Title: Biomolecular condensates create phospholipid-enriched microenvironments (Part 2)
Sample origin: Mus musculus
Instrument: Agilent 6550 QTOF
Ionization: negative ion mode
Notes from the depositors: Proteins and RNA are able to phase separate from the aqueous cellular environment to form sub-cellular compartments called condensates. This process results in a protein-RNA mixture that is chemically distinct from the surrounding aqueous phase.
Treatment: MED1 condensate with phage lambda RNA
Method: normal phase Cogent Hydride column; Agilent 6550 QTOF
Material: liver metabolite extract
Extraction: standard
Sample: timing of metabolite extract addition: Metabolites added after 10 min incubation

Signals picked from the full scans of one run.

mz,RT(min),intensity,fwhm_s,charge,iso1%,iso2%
252.998,1.75,9.1e4,36,-,-,-
270.985,1.75,9.1e4,5,-,-,-
302.994,1.75,7.1e4,3,-,-,-
202.998,1.75,6.4e4,8,-,-,-
285.001,1.75,5.3e4,9,-,-,-
469.135,1.75,5.1e4,5,-,-,-
806.374,1.76,2.9e5,9,1,43,15
138.985,1.76,1.8e5,5,-,-,-
417.074,1.76,1.7e5,55,-,-,-
226.997,1.78,4.3e6,19,1,6,33
403.066,1.78,4.3e5,8,1,14,7
255.233,1.78,2.9e5,10,1,17,-
173.009,1.78,2.4e5,20,1,9,-
142.998,1.78,2.0e5,21,1,7,-
283.264,1.78,1.7e5,10,1,21,-
153.869,1.78,1.6e5,9,-,-,-
789.257,1.78,1.2e5,17,1,41,-
208.986,1.78,1.2e5,21,-,-,-
155.866,1.78,1.1e5,9,-,-,-
99.009,1.78,1.0e5,22,-,-,-
111.009,1.78,9.0e4,23,-,-,-
374.050,1.78,6.7e4,7,-,-,-
1039.607,1.79,5.4e4,20,1,55,-
59.013,1.81,6.8e5,12,1,3,-
303.000,1.81,5.9e4,12,-,-,-
1065.623,1.81,5.5e4,20,1,57,23
621.130,1.88,1.1e5,116,1,24,14
165.020,1.88,6.1e4,25,-,-,-
242.032,1.90,5.4e4,19,-,-,-
191.020,1.91,2.3e5,28,1,9,-
129.019,1.91,1.5e5,29,-,-,-
302.037,1.93,1.8e5,11,1,14,-
132.954,1.93,7.0e4,22,-,-,-
130.956,1.94,1.9e5,26,-,-,-
57.034,1.96,5.3e4,29,-,-,-
208.935,1.99,3.3e5,13,-,-,-
147.030,1.99,1.4e5,23,-,-,-
210.932,1.99,1.4e5,13,-,-,-
158.940,2.03,7.3e4,112,-,-,-
181.051,2.03,5.8e4,22,-,-,-
68.996,2.11,8.4e4,244,-,-,-
112.986,2.13,3.7e5,249,-,-,-
405.022,2.14,5.1e4,180,-,-,-
279.039,2.24,5.2e5,13,1,11,33
144.993,2.24,1.2e5,49,-,-,-
270.208,2.24,7.4e4,24,1,21,-
118.992,2.26,5.6e4,241,-,-,-
243.063,2.27,3.4e5,12,1,11,-
248.081,2.29,3.0e5,56,2,31,-
381.007,2.29,1.1e5,12,1,29,22
293.176,2.29,7.5e4,112,-,-,-
242.177,2.31,6.4e4,23,-,-,-
315.042,2.33,1.1e6,131,-,-,-
182.031,2.33,5.7e4,32,-,-,-
157.037,2.36,2.5e5,13,-,-,-
103.040,2.41,1.4e5,23,-,-,-
145.014,2.41,1.4e5,8,-,-,-
298.060,2.41,5.4e4,18,-,-,-
136.008,2.42,5.9e4,19,-,-,-
340.001,2.56,9.8e4,196,-,-,-
151.027,2.57,3.3e5,16,1,8,-
155.002,2.57,9.8e4,65,-,-,-
316.045,2.61,1.3e5,137,-,-,-
313.065,2.62,8.3e4,75,-,-,-
154.965,2.62,7.6e4,19,-,-,-
370.869,2.65,5.7e4,15,-,-,-
232.926,2.67,2.5e6,17,-,-,-
292.892,2.67,7.5e5,17,-,-,-
310.903,2.67,4.7e5,18,-,-,-
329.039,2.67,2.2e5,44,1,15,-
293.892,2.67,1.5e5,18,-,-,-
294.890,2.67,1.2e5,17,-,-,-
311.902,2.67,1.0e5,17,-,-,-
312.901,2.67,7.7e4,20,-,-,-
145.039,2.69,1.5e6,18,1,2,-
292.946,2.69,4.1e5,19,1,18,13
233.925,2.69,3.6e5,19,-,-,-
172.958,2.69,3.5e5,20,-,-,-
234.923,2.69,2.7e5,19,-,-,-
123.044,2.69,2.5e5,22,-,-,-
145.540,2.69,1.6e5,22,-,-,-
154.948,2.69,7.7e4,17,-,-,-
246.941,2.69,6.5e4,18,-,-,-
210.975,2.69,5.5e4,10,-,-,-
190.966,2.71,6.5e4,17,-,-,-
139.985,2.80,2.4e5,16,1,8,9
115.004,2.80,8.1e4,15,-,-,-
87.009,2.80,7.8e4,20,-,-,-
175.026,2.82,5.5e6,15,1,6,1
274.950,2.84,1.1e5,17,1,19,-
272.045,2.90,8.5e4,17,-,-,-
273.040,2.94,7.9e4,12,-,-,-
89.025,3.00,7.9e6,26,1,3,1
43.018,3.00,1.8e5,26,-,-,-
144.996,3.00,1.1e5,30,-,-,-
187.042,3.02,7.1e4,16,-,-,-
288.988,3.05,9.9e4,19,-,-,-
270.979,3.05,9.1e4,20,-,-,-
194.906,3.09,2.6e5,118,-,-,-
184.996,3.12,6.0e4,20,-,-,-
192.051,3.13,6.2e4,19,-,-,-
369.061,3.15,8.7e4,89,-,-,-
351.050,3.19,1.1e5,93,-,-,-
317.050,3.25,5.0e4,18,-,-,-
264.041,3.30,1.5e5,15,-,-,-
137.036,3.30,5.4e4,18,-,-,-
135.031,3.32,9.2e4,39,-,-,-
232.926,3.43,7.7e5,38,-,-,-
109.992,3.45,1.8e5,15,-,-,-
234.923,3.45,9.5e4,39,-,-,-
165.041,3.45,9.4e4,16,-,-,-
402.082,3.47,1.8e5,14,1,14,-
233.925,3.48,1.2e5,39,-,-,-
145.039,3.53,1.2e6,41,1,3,-
283.068,3.53,9.3e4,19,-,-,-
459.112,3.62,1.8e5,24,1,19,-
335.049,3.63,1.1e5,20,-,-,-
167.022,3.65,6.4e5,31,1,8,-
619.289,3.68,2.5e5,24,1,32,11
535.154,3.75,5.3e4,17,-,-,-
599.320,3.78,6.1e4,25,-,-,-
241.012,3.80,6.8e4,20,-,-,-
267.074,3.81,5.7e5,28,1,14,-
144.067,3.88,5.6e4,20,-,-,-
103.040,3.93,5.6e4,22,-,-,-
269.088,4.01,6.4e4,22,-,-,-
215.034,4.03,1.2e6,29,-,-,-
298.991,4.03,1.6e5,57,-,-,-
119.035,4.03,7.9e4,49,-,-,-
143.035,4.03,5.3e4,48,-,-,-
367.106,4.03,5.0e4,27,-,-,-
61.988,4.04,1.4e5,39,-,-,-
313.065,4.04,8.5e4,74,-,-,-
217.031,4.06,3.7e5,30,1,8,-
242.052,4.06,5.3e4,25,-,-,-
359.120,4.08,1.2e5,38,-,-,-
278.982,4.09,3.1e5,33,1,17,39
216.037,4.09,8.4e4,29,-,-,-
161.046,4.09,8.3e4,40,-,-,-
152.996,4.09,5.6e4,20,-,-,-
291.153,4.11,1.2e6,40,-,-,-
179.057,4.11,5.3e5,41,-,-,-
101.024,4.11,5.1e4,38,-,-,-
113.025,4.13,1.4e5,43,-,-,-
235.070,4.13,1.3e5,43,2,22,-
195.052,4.46,9.3e5,29,1,7,-
144.996,4.51,9.0e4,42,-,-,-
116.929,4.67,5.6e5,204,-,-,-
135.030,4.76,1.0e5,27,-,-,-
391.009,4.77,7.6e5,192,1,23,-
117.929,4.84,7.2e4,201,-,-,-
194.906,4.86,1.9e5,71,-,-,-
310.902,4.86,8.7e4,50,-,-,-
292.892,4.87,1.7e5,44,-,-,-
94.994,4.87,9.5e4,218,-,-,-
233.925,4.92,1.1e5,54,-,-,-
292.946,4.94,1.0e5,57,-,-,-
232.925,4.97,6.1e5,59,-,-,-
234.923,4.97,8.3e4,60,-,-,-
393.011,4.97,5.7e4,245,-,-,-
123.044,5.04,2.9e5,75,-,-,-
187.073,5.04,4.9e4,164,-,-,-
145.039,5.05,1.8e6,69,-,-,-
145.540,5.12,1.9e5,71,-,-,-
125.001,5.20,1.7e5,16,-,-,-
286.061,5.24,4.5e6,14,1,8,5
166.018,5.24,4.5e5,16,-,-,-
578.152,5.25,7.6e5,15,1,21,9
573.128,5.25,9.8e4,13,-,-,-
124.008,5.33,6.1e4,62,-,-,-
130.945,5.42,1.1e5,138,-,-,-
158.106,5.42,5.6e4,72,-,-,-
289.277,5.43,5.9e4,10,-,-,-
605.156,5.47,5.1e4,79,-,-,-
100.934,5.48,7.3e4,136,-,-,-
621.130,5.52,1.2e5,77,-,-,-
115.921,5.57,1.7e5,147,-,-,-
289.280,5.62,5.7e4,13,-,-,-
170.991,6.08,5.5e4,72,-,-,-
152.987,6.53,3.5e5,9,-,-,-
138.985,6.54,9.9e4,36,-,-,-
249.021,6.66,5.1e4,5,-,-,-
124.008,6.67,7.8e5,12,-,-,-
416.099,6.67,5.8e5,16,1,17,7
791.142,6.67,8.2e4,12,-,-,-
916.156,6.67,6.5e4,10,-,-,-
666.127,6.67,5.1e4,12,-,-,-
152.987,6.87,1.7e5,17,-,-,-
537.134,7.09,1.9e5,10,1,18,-
245.043,7.09,9.2e4,19,-,-,-
305.045,7.09,6.2e4,33,-,-,-
135.030,7.11,1.2e5,19,-,-,-
289.289,7.12,6.9e4,14,-,-,-
289.279,7.20,7.2e4,14,-,-,-
291.152,7.25,1.8e6,165,-,-,-
112.937,7.27,1.1e5,35,-,-,-
405.028,7.29,5.9e4,42,-,-,-
578.151,7.45,5.2e4,24,-,-,-
286.061,7.47,5.9e4,26,-,-,-
335.049,7.55,8.8e5,9,1,12,-
161.021,7.55,5.7e5,9,1,6,-
315.042,7.55,3.4e5,12,1,12,-
117.031,7.55,7.7e4,9,-,-,-
73.041,7.55,6.1e4,9,-,-,-
291.086,7.82,2.4e7,404,1,20,3
247.094,7.82,1.6e5,304,-,-,-
289.280,7.82,7.6e4,16,-,-,-
273.073,7.87,1.2e5,327,-,-,-
606.074,8.08,2.4e5,22,1,20,-
522.035,8.18,5.9e4,9,-,-,-
565.048,8.21,1.9e5,29,1,21,-
164.072,8.21,9.1e4,7,-,-,-
333.053,8.26,1.1e5,4,-,-,-
621.130,8.31,1.4e5,113,-,-,-
180.067,8.33,9.5e4,8,-,-,-
351.050,8.35,2.2e5,64,1,18,-
333.040,8.36,7.2e4,42,-,-,-
123.044,8.39,5.1e4,48,-,-,-
572.080,8.41,2.3e5,16,1,20,-
145.039,8.43,2.5e5,50,-,-,-
605.156,8.43,6.9e4,111,-,-,-
160.026,8.45,1.4e6,7,1,7,-
116.036,8.45,9.1e4,9,-,-,-
174.041,8.51,4.1e5,11,1,8,-
348.088,8.53,3.0e5,6,1,15,-
369.061,8.53,1.7e5,63,1,18,-
171.067,8.54,2.1e5,10,-,-,-
664.117,8.54,8.1e4,16,1,28,-
190.036,8.54,4.9e4,7,-,-,-
133.015,8.61,2.7e6,8,1,5,1
130.088,8.61,2.6e5,7,-,-,-
115.004,8.61,1.3e5,8,-,-,-
236.989,8.61,9.1e4,9,-,-,-
147.030,8.68,4.2e5,7,-,-,-
88.988,8.68,1.8e5,18,-,-,-
129.019,8.68,5.3e4,6,-,-,-
329.039,8.73,9.7e4,48,-,-,-
117.020,8.79,1.1e6,9,1,5,-
272.089,8.79,4.6e5,13,-,-,-
273.084,8.79,7.2e4,7,-,-,-
73.029,8.79,6.4e4,10,-,-,-
172.025,8.82,6.0e4,12,-,-,-
190.037,8.84,1.4e6,12,1,7,-
176.057,8.86,3.1e5,10,-,-,-
549.834,8.88,5.8e4,11,2,54,-
547.820,8.89,1.7e5,10,2,60,-
864.576,8.89,1.6e5,9,1,55,-
231.063,8.91,1.1e5,8,-,-,-
130.945,8.94,9.9e4,131,-,-,-
100.934,8.94,6.6e4,132,-,-,-
840.576,8.96,1.4e5,9,1,52,-
535.819,8.96,1.4e5,9,2,64,-
536.826,9.01,6.5e4,11,2,55,-
537.834,9.02,5.9e4,9,2,49,-
842.590,9.04,7.1e4,11,1,45,-
844.606,9.04,6.3e4,9,1,48,-
262.070,9.09,1.3e7,13,1,9,2
218.079,9.09,5.8e5,14,1,8,-
340.046,9.09,1.5e5,15,1,17,-
361.994,9.11,2.2e5,11,1,22,7
322.035,9.11,1.5e5,15,-,-,-
523.820,9.11,1.2e5,10,2,62,-
187.073,9.11,1.1e5,14,-,-,-
525.143,9.11,6.5e4,10,-,-,-
509.312,9.11,6.1e4,7,2,52,-
354.045,9.11,5.5e4,12,-,-,-
816.576,9.12,2.5e5,9,1,48,-
360.036,9.14,1.9e6,13,1,11,7
188.057,9.14,1.0e6,7,1,8,-
438.013,9.16,5.5e4,18,-,-,-
629.134,9.17,5.1e4,14,1,24,-
558.064,9.21,1.2e5,29,1,21,-
132.031,9.24,4.4e5,11,1,5,-
203.068,9.24,5.8e4,10,-,-,-
389.052,9.27,1.1e6,26,1,13,7
116.072,9.29,1.8e5,8,1,8,-
115.921,9.30,1.7e5,131,-,-,-
376.103,9.30,7.2e4,6,-,-,-
132.924,9.30,5.3e4,130,-,-,-
270.926,9.32,5.7e4,30,-,-,-
352.997,9.36,3.8e5,10,1,13,58
356.994,9.36,1.6e5,9,1,14,12
98.957,9.36,1.1e5,36,-,-,-
96.960,9.37,2.5e6,36,-,-,-
468.130,9.40,1.6e5,11,1,20,8
174.938,9.42,2.2e6,30,-,-,-
176.935,9.42,1.7e5,32,-,-,-
175.938,9.42,1.3e5,32,-,-,-
252.915,9.44,2.4e5,30,-,-,-
352.063,9.45,5.9e4,8,-,-,-
347.004,9.47,1.6e6,15,1,15,38
172.999,9.47,2.3e5,16,-,-,-
639.093,9.47,1.3e5,13,1,27,42
350.999,9.47,1.0e5,16,-,-,-
695.014,9.47,8.7e4,11,1,36,85
194.906,9.49,1.5e5,90,-,-,-
173.997,9.49,9.6e4,16,2,20,-
384.960,9.52,6.6e4,17,-,-,-
343.996,9.57,2.2e5,25,1,17,-
558.924,9.57,7.7e4,13,1,23,54
59.014,9.59,1.8e6,147,1,2,-
335.048,9.59,5.7e5,28,1,12,3
155.002,9.59,2.4e5,132,1,8,-
172.958,9.59,2.4e5,55,-,-,-
294.890,9.59,6.4e4,16,-,-,-
311.902,9.59,5.9e4,16,-,-,-
315.042,9.60,8.4e5,26,1,11,2
232.925,9.60,7.4e5,40,-,-,-
292.892,9.60,3.8e5,34,-,-,-
340.001,9.60,3.1e5,20,1,25,11
310.903,9.60,2.7e5,16,-,-,-
292.946,9.60,1.5e5,39,1,19,14
233.925,9.60,1.2e5,64,-,-,-
293.892,9.60,8.0e4,15,-,-,-
336.899,9.60,6.9e4,11,1,25,-
312.900,9.60,5.1e4,15,-,-,-
246.941,9.62,1.6e5,50,-,-,-
234.923,9.62,1.0e5,66,-,-,-
370.869,9.62,8.6e4,11,1,28,21
118.051,9.64,1.5e5,7,-,-,-
116.928,9.65,1.5e5,80,-,-,-
351.999,9.67,5.6e4,22,-,-,-
403.067,9.70,5.0e5,6,1,13,-
405.025,9.72,2.4e5,14,1,28,-
305.101,9.73,1.8e7,14,1,18,-
273.074,9.73,2.3e5,16,1,12,-
289.116,9.73,2.2e5,11,-,-,-
383.077,9.73,1.7e5,13,1,19,-
611.205,9.73,7.9e4,8,-,-,-
654.087,9.77,5.9e4,15,1,32,53
320.108,9.79,7.7e4,9,-,-,-
306.078,9.80,5.6e6,8,1,11,4
613.160,9.80,8.9e4,7,1,26,-
404.045,9.80,8.4e4,9,-,-,-
272.089,9.80,7.0e4,9,-,-,-
261.074,9.85,2.2e6,12,-,-,-
191.021,9.87,1.4e6,7,1,6,1
111.009,9.87,6.5e4,9,-,-,-
203.068,9.90,5.8e4,10,-,-,-
146.047,9.93,6.4e5,8,1,6,-
389.052,9.95,3.9e5,8,-,-,-
351.051,9.97,2.2e5,9,1,19,-
391.010,9.97,1.9e5,8,1,23,-
145.039,9.97,1.5e5,10,-,-,-
369.061,9.97,1.5e5,10,1,18,-
333.040,9.97,6.8e4,10,-,-,-
620.150,10.02,4.9e4,11,-,-,-
388.067,10.05,2.9e5,13,-,-,-
619.162,10.05,5.6e4,8,-,-,-
390.026,10.07,2.8e5,11,-,-,-
246.110,10.07,1.2e5,10,-,-,-
350.066,10.07,6.2e4,12,-,-,-
290.102,10.08,2.1e7,11,-,-,-
581.207,10.08,3.4e5,8,1,23,-
368.077,10.08,1.3e5,13,-,-,-
338.066,10.12,5.4e4,7,-,-,-
215.068,10.15,5.2e5,7,1,9,-
88.040,10.16,3.1e5,7,-,-,-
635.112,10.16,1.2e5,8,-,-,-
343.021,10.18,1.3e5,7,-,-,-
344.006,10.20,4.3e5,7,1,13,-
307.079,10.21,2.6e5,6,-,-,-
369.061,10.21,1.6e5,12,1,19,-
389.051,10.23,2.9e5,10,-,-,-
351.050,10.23,2.2e5,12,1,18,-
636.098,10.23,1.5e5,8,1,23,-
333.040,10.23,8.2e4,13,-,-,-
433.012,10.23,5.1e4,5,-,-,-
391.010,10.25,3.0e5,10,1,22,-
391.053,10.25,9.1e4,7,-,-,-
621.130,10.28,5.2e4,9,-,-,-
605.145,10.40,6.0e5,6,1,36,22
313.054,10.40,3.9e5,6,1,26,19
145.062,10.46,6.5e4,9,-,-,-
954.193,10.55,1.4e5,8,1,39,-
615.119,10.56,1.4e5,10,1,25,-
662.102,10.56,6.8e4,7,-,-,-
323.029,10.58,8.0e4,9,-,-,-
391.009,10.61,2.6e5,14,1,24,-
115.921,10.61,8.2e4,14,-,-,-
369.061,10.63,1.2e5,15,-,-,-
315.043,10.63,7.6e4,13,-,-,-
262.069,10.63,6.2e4,11,-,-,-
416.705,10.63,6.0e4,6,-,-,-
602.346,10.63,5.6e4,6,-,-,-
172.958,10.63,5.5e4,12,-,-,-
232.925,10.63,4.9e4,7,-,-,-
582.378,10.64,9.7e4,7,-,-,-
406.721,10.66,1.2e5,7,2,39,-
1078.506,10.83,6.8e4,8,1,51,-
392.705,10.83,6.0e4,9,-,-,-
164.012,10.88,5.1e4,11,-,-,-
291.087,10.94,2.5e7,103,-,-,-
145.039,11.04,2.9e5,14,-,-,-
123.044,11.04,6.7e4,15,-,-,-
292.088,11.06,8.1e6,76,1,17,2
247.094,11.06,2.8e5,75,1,12,-
913.213,11.09,3.3e5,5,1,34,-
621.123,11.11,2.5e5,9,1,23,-
329.031,11.11,1.5e5,14,-,-,-
